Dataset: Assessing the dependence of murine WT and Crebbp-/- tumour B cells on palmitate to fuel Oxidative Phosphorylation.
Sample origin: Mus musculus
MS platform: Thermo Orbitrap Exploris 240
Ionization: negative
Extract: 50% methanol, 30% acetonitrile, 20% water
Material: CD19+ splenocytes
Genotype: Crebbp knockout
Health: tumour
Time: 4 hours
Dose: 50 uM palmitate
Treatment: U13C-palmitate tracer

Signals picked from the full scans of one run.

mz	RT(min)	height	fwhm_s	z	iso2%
522.754	15.57	5.2e4	10	-	-
538.702	15.57	5.2e4	12	-	-
432.738	15.57	5.0e4	7	-	-
156.991	15.57	4.7e4	16	-	-
619.681	15.57	4.6e4	8	-	-
604.705	15.57	4.5e4	15	-	-
742.586	15.57	4.4e4	11	-	-
820.561	15.57	4.3e4	8	-	-
501.746	15.57	4.2e4	8	-	-
552.678	15.57	4.1e4	9	-	-
734.580	15.57	4.0e4	7	-	-
826.570	15.57	4.0e4	12	-	-
636.686	15.57	3.9e4	7	-	-
74.968	15.58	2.2e5	13	-	-
430.740	15.58	8.8e4	10	-	-
438.772	15.58	8.2e4	10	-	-
634.624	15.58	5.9e4	8	-	-
511.738	15.58	5.3e4	11	-	-
644.692	15.58	5.1e4	13	-	-
476.727	15.58	5.1e4	7	-	-
720.605	15.58	4.9e4	9	-	-
210.882	15.58	4.8e4	10	-	-
756.562	15.58	4.8e4	9	-	-
856.518	15.58	4.7e4	6	-	-
569.703	15.58	4.7e4	10	-	-
696.624	15.58	4.7e4	10	-	-
654.685	15.58	4.4e4	8	-	-
660.666	15.58	4.3e4	10	-	-
780.606	15.58	4.3e4	10	-	-
519.725	15.58	4.1e4	9	-	-
382.844	15.58	4.1e4	12	-	-
570.702	15.58	4.1e4	9	-	-
615.697	15.58	4.1e4	10	-	-
310.878	15.60	7.6e5	4	-	-
228.932	15.60	5.8e5	5	-	-
432.816	15.60	5.0e5	4	-	-
350.870	15.60	3.6e5	5	-	-
554.754	15.60	1.7e5	6	-	-
74.025	15.60	1.3e5	5	-	-
266.011	15.60	5.1e4	21	-	-
